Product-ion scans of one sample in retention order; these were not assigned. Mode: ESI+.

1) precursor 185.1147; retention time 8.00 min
**above 30% of base peak** 155.059, 154.067, 171.089, 169.078, 170.075, 172.109, 98.965, 138.859, 103.060, 103.880, 128.071, 143.075, 116.979, 81.071

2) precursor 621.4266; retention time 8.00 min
**above 30% of base peak** 621.423, 619.408, 239.103, 265.965, 496.434, 548.228, 619.365
**5-30%** 581.568, 184.888, 71.926, 454.326, 576.396, 297.838, 502.399

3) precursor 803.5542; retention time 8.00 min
**above 30% of base peak** 413.266, 414.261, 525.330, 801.555, 226.951
**5-30%** 621.205, 200.123, 393.221, 516.721, 131.066, 158.080, 245.847, 267.095, 316.126

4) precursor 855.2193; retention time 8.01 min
**above 30% of base peak** 855.208, 223.073, 283.037, 119.085, 853.594, 180.111, 354.227, 175.140, 655.700, 158.970, 101.055, 427.265, 801.029, 167.843

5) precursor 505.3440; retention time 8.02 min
**above 30% of base peak** 503.327, 148.111, 129.129, 90.955, 184.889, 252.877, 167.995, 390.200, 502.395, 372.835, 503.296, 349.922, 214.157, 226.140

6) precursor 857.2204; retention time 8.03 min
**above 30% of base peak** 855.201, 530.351, 731.174
**5-30%** 299.065, 129.993, 299.954, 199.164, 455.324, 721.904, 824.422, 649.264, 771.796, 853.572, 197.080

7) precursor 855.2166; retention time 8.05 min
**above 30% of base peak** 226.950, 174.031, 853.588, 269.002, 356.084, 270.989, 852.999, 223.059, 341.029, 300.071, 389.261, 852.244, 224.070, 226.047

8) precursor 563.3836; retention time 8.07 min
**above 30% of base peak** 563.377, 561.374
**5-30%** 291.191, 126.112, 151.141, 183.110, 521.371, 237.107, 227.095, 376.271, 133.097, 145.098, 226.947, 344.223

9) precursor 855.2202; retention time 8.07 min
**above 30% of base peak** 855.211, 853.523, 424.254, 853.598, 258.161
**5-30%** 672.502, 239.737, 316.126, 111.080, 388.064, 808.527, 343.015, 430.071, 225.051

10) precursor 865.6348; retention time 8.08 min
**above 30% of base peak** 466.295, 133.088, 437.815, 226.942, 226.963, 243.944, 854.557, 135.095, 288.927, 165.123, 173.115, 357.144, 861.839, 158.960

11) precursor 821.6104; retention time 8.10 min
**above 30% of base peak** 437.936, 109.079, 654.406, 429.258, 576.363, 226.951, 203.979, 198.827, 269.877, 164.150, 265.952, 467.026, 159.118, 215.175

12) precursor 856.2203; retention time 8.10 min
**above 30% of base peak** 856.221, 854.591, 567.889
**5-30%** 726.982, 300.074, 355.187, 451.784, 738.482, 196.996, 646.998, 197.978, 361.032, 609.651, 175.135

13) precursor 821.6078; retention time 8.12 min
**above 30% of base peak** 159.105, 629.637, 423.271, 496.324, 817.511, 606.388, 819.880, 151.041, 818.888, 223.088, 226.960, 323.107, 785.430, 493.300

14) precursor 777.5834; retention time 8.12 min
**above 30% of base peak** 551.663, 693.484, 438.787, 551.392, 226.945, 294.929, 342.188, 775.581, 197.981, 216.933, 413.263, 383.284, 233.170, 774.823

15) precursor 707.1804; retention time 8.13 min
**above 30% of base peak** 707.171, 705.489, 661.439, 656.404, 705.468, 288.028, 224.064, 327.065, 551.345, 178.161, 705.503, 472.124, 117.085, 225.060

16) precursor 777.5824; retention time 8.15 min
**above 30% of base peak** 777.572
**5-30%** 219.178, 532.011, 367.791, 493.349, 733.135, 300.057, 439.212, 775.161, 441.237, 503.325, 691.484, 758.018, 131.070

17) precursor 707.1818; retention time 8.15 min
**above 30% of base peak** 705.497, 283.044, 224.067, 271.010, 343.005, 343.684, 358.085, 558.486, 258.177, 426.352, 664.773, 148.069, 359.027, 114.091

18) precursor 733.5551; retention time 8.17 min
**above 30% of base peak** 317.074, 158.962, 181.194, 193.058, 206.960, 215.154, 228.209, 309.193, 614.649, 730.977, 491.100, 648.462, 217.097, 271.186

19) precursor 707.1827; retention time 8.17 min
**above 30% of base peak** 705.499, 633.206, 530.997, 166.176, 545.374, 654.090, 257.209, 390.254, 337.977, 638.411, 342.007, 266.890, 107.070, 294.290

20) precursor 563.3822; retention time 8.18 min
**above 30% of base peak** 563.375, 225.199
**5-30%** 253.120, 173.086, 147.126, 193.163, 228.194, 491.405, 152.082, 223.100, 352.835, 207.124, 374.994, 561.273

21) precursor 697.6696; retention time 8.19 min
**above 30% of base peak** 360.321, 361.328, 223.064, 225.047
**5-30%** 285.013, 620.365, 694.400, 267.000, 119.091, 227.194, 207.854, 362.343, 356.835, 640.599

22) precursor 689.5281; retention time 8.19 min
**above 30% of base peak** 686.433, 569.240
**5-30%** 233.157, 216.922, 671.954, 645.419, 187.092, 149.039, 187.032, 351.255, 354.185, 686.941, 687.518, 265.961

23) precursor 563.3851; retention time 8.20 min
**above 30% of base peak** 561.392, 523.401, 560.395, 173.078, 225.137, 528.412, 559.863, 193.154, 174.117, 298.143, 520.336, 314.164, 123.106, 159.110

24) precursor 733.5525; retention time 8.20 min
**above 30% of base peak** 733.543
**5-30%** 507.003, 391.288, 525.356, 492.075, 175.137, 613.903, 731.388, 239.084, 595.506, 714.185, 453.291, 650.495, 130.167

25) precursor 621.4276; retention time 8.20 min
**above 30% of base peak** 343.060, 618.432, 147.075, 255.125, 619.374, 254.134, 579.462, 618.904, 512.260, 545.276, 330.192, 155.057, 294.931, 341.359

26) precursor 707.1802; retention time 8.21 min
**above 30% of base peak** 707.173
**5-30%** 357.068, 282.043, 224.060, 268.018, 361.009, 283.048, 703.450, 341.017, 495.281, 299.078, 342.022, 482.305, 122.097

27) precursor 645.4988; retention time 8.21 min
**above 30% of base peak** 645.490
**5-30%** 309.201, 97.101, 548.306, 634.930, 274.163, 409.270, 642.446, 642.898, 643.403, 641.889, 151.129, 363.160, 375.205

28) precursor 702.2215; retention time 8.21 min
**above 30% of base peak** 223.063, 225.040, 355.068, 281.049, 299.056, 341.020, 356.069, 207.035, 357.072, 359.023, 282.053, 285.015, 226.944, 429.077

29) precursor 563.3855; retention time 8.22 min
**above 30% of base peak** 561.393, 107.966, 311.313, 348.236
**5-30%** 228.197, 561.852, 205.186, 190.014, 219.098, 389.264, 273.116, 200.861, 248.255, 256.201

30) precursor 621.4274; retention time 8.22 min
**above 30% of base peak** 619.406, 202.251, 279.026, 409.270, 340.357, 619.889, 207.212, 447.294, 403.988, 443.320, 618.418, 129.988, 262.093, 618.547

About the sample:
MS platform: maXis
Preparation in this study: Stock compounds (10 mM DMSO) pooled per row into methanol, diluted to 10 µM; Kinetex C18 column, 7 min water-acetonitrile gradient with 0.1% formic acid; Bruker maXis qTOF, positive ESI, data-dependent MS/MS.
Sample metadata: run type: standard; extract: methanol; dose: 10 µM
Data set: NIH Pharmacologically Active Library
